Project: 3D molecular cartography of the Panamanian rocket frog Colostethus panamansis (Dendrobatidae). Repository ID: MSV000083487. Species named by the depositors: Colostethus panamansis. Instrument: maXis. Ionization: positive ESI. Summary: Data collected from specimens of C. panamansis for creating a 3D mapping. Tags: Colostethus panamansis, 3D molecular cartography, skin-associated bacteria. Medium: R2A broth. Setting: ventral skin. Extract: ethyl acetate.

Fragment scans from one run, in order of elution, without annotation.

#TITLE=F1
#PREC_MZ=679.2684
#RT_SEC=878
mz | Abund
--- | ---
538.913 | 3
533.828 | 4
524.262 | 4
495.097 | 4
481.959 | 4
476.096 | 4
473.213 | 3
467.130 | 3
435.190 | 4
409.749 | 4
382.055 | 3
367.139 | 4
366.139 | 29
365.133 | 100
346.983 | 4
339.113 | 4
338.109 | 11
337.104 | 63
264.982 | 4
182.057 | 5
178.117 | 3
168.101 | 3

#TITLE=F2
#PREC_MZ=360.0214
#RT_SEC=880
mz | Abund
--- | ---
348.012 | 9
331.939 | 6
331.674 | 6
323.214 | 6
317.882 | 9
315.205 | 7
297.985 | 6
289.107 | 6
280.870 | 6
277.070 | 6
275.875 | 7
271.004 | 7
268.203 | 7
248.877 | 6
214.954 | 7
193.134 | 6
176.900 | 7
164.079 | 20
163.075 | 100
149.057 | 29
105.035 | 41
100.973 | 7

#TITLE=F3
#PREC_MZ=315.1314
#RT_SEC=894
mz | Abund
--- | ---
313.186 | 3
298.886 | 3
275.891 | 3
275.142 | 3
273.948 | 5
270.909 | 3
259.859 | 4
257.111 | 5
251.137 | 7
235.913 | 5
222.133 | 4
209.867 | 3
183.102 | 3
176.024 | 4
169.101 | 3
150.061 | 26
149.947 | 3
149.060 | 100
131.988 | 4
126.092 | 3
105.034 | 45

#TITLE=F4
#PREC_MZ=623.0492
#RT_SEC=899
mz | Abund
--- | ---
558.019 | 28
541.007 | 12
540.004 | 100
477.991 | 46
475.994 | 21
457.979 | 5
455.988 | 21
415.973 | 16
413.977 | 13
395.967 | 5
393.970 | 23
373.962 | 5
353.954 | 5
351.961 | 8
331.954 | 13
329.959 | 5
289.944 | 6
287.948 | 6
269.940 | 5
267.940 | 5

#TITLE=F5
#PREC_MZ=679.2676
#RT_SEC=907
mz | Abund
--- | ---
650.488 | 3
622.033 | 4
582.795 | 4
562.004 | 3
547.885 | 3
547.711 | 3
516.783 | 3
491.897 | 3
482.360 | 3
417.367 | 3
368.138 | 3
366.141 | 20
365.136 | 100
354.028 | 3
345.051 | 3
338.106 | 10
337.102 | 41
251.016 | 3
195.140 | 3
181.051 | 3
176.904 | 4
105.032 | 3

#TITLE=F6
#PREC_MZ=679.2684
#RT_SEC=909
mz | Abund
--- | ---
659.659 | 2
622.009 | 2
592.369 | 3
590.395 | 3
589.694 | 3
588.603 | 3
587.582 | 2
524.192 | 3
500.784 | 3
496.683 | 2
493.236 | 3
479.802 | 3
470.183 | 3
447.489 | 2
403.090 | 3
373.965 | 3
366.141 | 11
365.135 | 100
365.087 | 3
338.106 | 9
337.106 | 37
160.923 | 3

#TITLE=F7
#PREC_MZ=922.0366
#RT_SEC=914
mz | Abund
--- | ---
899.878 | 52
854.561 | 52
772.103 | 47
757.174 | 50
737.783 | 65
734.606 | 49
698.775 | 50
656.819 | 73
644.006 | 73
623.030 | 58
622.046 | 100
620.643 | 75
549.172 | 52
527.348 | 75
473.556 | 50
418.073 | 72
371.019 | 50
365.145 | 47
305.241 | 51
285.940 | 47
175.035 | 53
156.141 | 59

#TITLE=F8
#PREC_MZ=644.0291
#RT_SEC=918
mz | Abund
--- | ---
602.013 | 81
582.007 | 49
521.987 | 69
456.089 | 49
440.732 | 48
435.027 | 55
431.777 | 51
425.254 | 45
425.065 | 47
409.079 | 50
399.074 | 56
391.103 | 49
365.138 | 55
362.042 | 46
332.140 | 67
329.158 | 48
310.037 | 68
221.898 | 50
197.010 | 48
165.092 | 50
149.061 | 100
138.914 | 44

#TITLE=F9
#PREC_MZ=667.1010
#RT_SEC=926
mz | Abund
--- | ---
659.014 | 2
624.101 | 2
623.031 | 18
622.148 | 2
622.027 | 100
602.019 | 3
558.005 | 3
540.004 | 11
514.093 | 3
509.201 | 3
500.819 | 2
477.986 | 3
457.986 | 3
452.919 | 3
443.148 | 3
349.183 | 2
337.096 | 8
336.953 | 3
289.956 | 3
259.013 | 2
250.118 | 2
228.931 | 2

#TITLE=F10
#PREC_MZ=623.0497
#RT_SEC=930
mz | Abund
--- | ---
558.018 | 34
541.011 | 15
540.007 | 100
478.990 | 4
477.989 | 44
475.992 | 27
457.984 | 6
455.988 | 21
415.972 | 12
413.977 | 18
393.971 | 24
391.977 | 4
353.959 | 4
351.960 | 13
331.955 | 13
329.959 | 5
311.948 | 5
290.927 | 5
289.942 | 8
287.948 | 5

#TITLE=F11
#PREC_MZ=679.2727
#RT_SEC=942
mz | Abund
--- | ---
622.028 | 20
612.881 | 4
550.604 | 4
537.723 | 5
532.963 | 4
510.849 | 4
490.027 | 4
468.765 | 4
399.072 | 4
373.228 | 4
367.138 | 6
366.140 | 16
366.111 | 9
365.228 | 4
365.137 | 100
338.122 | 4
337.102 | 47
288.931 | 4
274.983 | 4
198.792 | 4
141.032 | 5
105.031 | 5

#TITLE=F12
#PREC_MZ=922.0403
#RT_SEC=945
mz | Abund
--- | ---
898.472 | 30
884.968 | 27
832.456 | 27
830.584 | 29
798.379 | 26
791.669 | 28
765.524 | 26
721.659 | 26
687.892 | 29
685.091 | 40
675.964 | 27
644.010 | 32
622.014 | 100
609.211 | 29
601.039 | 29
596.704 | 27
539.990 | 34
528.510 | 27
489.004 | 26
374.047 | 28
324.938 | 32
